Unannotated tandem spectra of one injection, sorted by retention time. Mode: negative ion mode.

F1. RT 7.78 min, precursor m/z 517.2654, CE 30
59.014 100
87.009 46
402.850 37
260.987 36
97.067 34
108.092 31
145.049 29

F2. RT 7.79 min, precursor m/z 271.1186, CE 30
271.121 100
87.009 35
59.014 34
213.148 22
253.107 22
190.153 22
171.117 21
101.026 19

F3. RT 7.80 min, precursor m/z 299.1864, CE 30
299.189 100
59.014 89
87.009 71
217.005 46
157.131 27
99.046 27
231.069 26
67.032 24

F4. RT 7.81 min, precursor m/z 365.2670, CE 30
283.265 100
365.269 32
121.030 27
283.797 25

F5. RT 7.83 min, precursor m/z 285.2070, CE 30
285.204 100
59.014 64
87.009 38
267.198 31

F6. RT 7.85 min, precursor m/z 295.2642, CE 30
295.266 100
105.440 12

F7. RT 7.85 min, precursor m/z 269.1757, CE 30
269.177 100
61.905 35

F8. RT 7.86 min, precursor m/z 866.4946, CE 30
280.237 100
301.219 97
279.233 95
281.241 83
303.231 77
791.527 42
522.037 35

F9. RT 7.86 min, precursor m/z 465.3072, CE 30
59.014 100
171.800 34
332.327 31
408.277 28
91.125 27
91.907 27

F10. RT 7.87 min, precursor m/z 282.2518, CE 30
282.251 100
201.029 9
64.484 7
230.673 6
279.356 6
86.930 5

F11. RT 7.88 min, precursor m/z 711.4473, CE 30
353.038 100
277.219 83
421.103 49
87.949 37
671.120 35
180.966 33

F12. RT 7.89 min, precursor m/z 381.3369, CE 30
381.341 100
95.028 12
305.008 12
159.085 11

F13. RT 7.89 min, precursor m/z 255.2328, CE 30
255.233 100
87.009 1

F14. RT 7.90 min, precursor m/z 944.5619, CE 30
141.017 100
279.235 7

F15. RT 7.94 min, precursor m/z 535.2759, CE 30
59.014 100
97.066 49
235.612 36
70.793 36
348.862 36

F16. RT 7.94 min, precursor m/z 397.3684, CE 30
59.014 100
98.937 55
351.363 53

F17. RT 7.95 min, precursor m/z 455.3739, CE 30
75.009 100
59.014 54
379.360 49
89.024 19

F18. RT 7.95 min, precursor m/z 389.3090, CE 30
59.014 100
87.008 7
113.061 6
248.736 5

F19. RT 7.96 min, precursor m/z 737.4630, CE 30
182.412 100
624.096 97
337.485 89

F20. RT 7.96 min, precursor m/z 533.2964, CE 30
59.014 100
97.066 47
215.958 43
73.030 41
141.161 34

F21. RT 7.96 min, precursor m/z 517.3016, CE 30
59.014 100
113.061 81
97.066 43
114.051 34
244.147 34

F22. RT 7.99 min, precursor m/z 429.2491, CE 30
59.014 100
143.071 26
154.020 22
275.708 19

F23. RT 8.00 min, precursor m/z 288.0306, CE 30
59.014 100
227.973 16
203.974 12
228.980 6
185.963 5

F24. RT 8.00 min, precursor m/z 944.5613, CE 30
141.017 100

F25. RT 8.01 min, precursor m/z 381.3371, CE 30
381.341 100
50.396 12
59.014 10
137.516 10
227.381 10

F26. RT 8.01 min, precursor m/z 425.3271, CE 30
425.326 100
175.999 38
383.930 29
59.990 29

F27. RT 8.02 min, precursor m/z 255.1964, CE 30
255.232 100
255.197 14
255.161 2
255.260 1
255.124 1
255.269 1

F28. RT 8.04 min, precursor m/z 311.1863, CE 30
56.046 100

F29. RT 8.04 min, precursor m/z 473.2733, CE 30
59.014 100
356.352 23
184.146 21
446.250 20
79.926 18

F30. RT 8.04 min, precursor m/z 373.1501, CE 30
59.014 100
87.009 26
57.035 19
97.066 18

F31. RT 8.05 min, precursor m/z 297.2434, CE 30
297.244 100
59.014 4

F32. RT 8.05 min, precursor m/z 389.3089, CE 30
59.014 100
87.009 9
193.849 6
203.054 6

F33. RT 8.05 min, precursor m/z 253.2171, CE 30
253.218 100
209.154 75

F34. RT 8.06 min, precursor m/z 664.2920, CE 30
262.134 100
238.429 91
319.532 88
411.023 88
70.417 88
113.830 81
131.432 81

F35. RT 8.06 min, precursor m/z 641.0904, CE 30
173.026 100
94.997 71
109.921 60
84.940 51

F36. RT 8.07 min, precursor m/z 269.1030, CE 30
72.993 100

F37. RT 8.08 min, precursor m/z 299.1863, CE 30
299.188 100
59.014 90
87.009 72
189.851 43
277.887 40

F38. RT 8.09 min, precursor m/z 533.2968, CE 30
59.014 100
59.616 52
120.949 46
244.348 44
101.217 41
87.717 38

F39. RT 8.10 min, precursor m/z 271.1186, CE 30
271.121 100
59.014 59
87.009 43
227.130 27
158.156 22
65.004 20
132.007 20

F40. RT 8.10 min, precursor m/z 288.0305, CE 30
59.014 100
227.973 18
203.973 14
228.981 5
185.963 5

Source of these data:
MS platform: Thermo Orbitrap ID-X Tribrid
Sample: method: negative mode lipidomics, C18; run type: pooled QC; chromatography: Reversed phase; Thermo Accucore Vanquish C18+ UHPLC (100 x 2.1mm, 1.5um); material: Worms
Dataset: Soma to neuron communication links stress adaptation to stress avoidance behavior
